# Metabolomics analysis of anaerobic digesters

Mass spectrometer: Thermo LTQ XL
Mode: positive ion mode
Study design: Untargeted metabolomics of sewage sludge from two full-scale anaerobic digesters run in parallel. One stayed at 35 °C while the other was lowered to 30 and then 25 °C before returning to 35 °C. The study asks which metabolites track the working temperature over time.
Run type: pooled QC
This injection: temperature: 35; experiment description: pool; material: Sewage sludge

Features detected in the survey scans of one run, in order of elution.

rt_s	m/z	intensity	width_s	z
1481	60.063	1.0e4	4	-
1481	105.042	9.1e3	29	-
1481	83.060	9.1e3	7	-
1481	289.113	8.1e3	12	-
1483	325.072	1.7e4	10	-
1485	146.980	1.1e4	42	-
1486	60.044	2.7e5	8	1
1486	140.002	1.1e4	8	-
1487	164.104	1.3e4	6	-
1488	164.118	1.0e4	12	-
1488	64.015	2.4e5	10	-
1490	104.992	3.4e4	8	-
1490	114.091	1.8e4	13	-
1491	79.989	3.6e5	20	-
1491	88.075	2.5e5	11	-
1492	64.015	2.9e5	6	-
1492	81.988	1.4e4	6	-
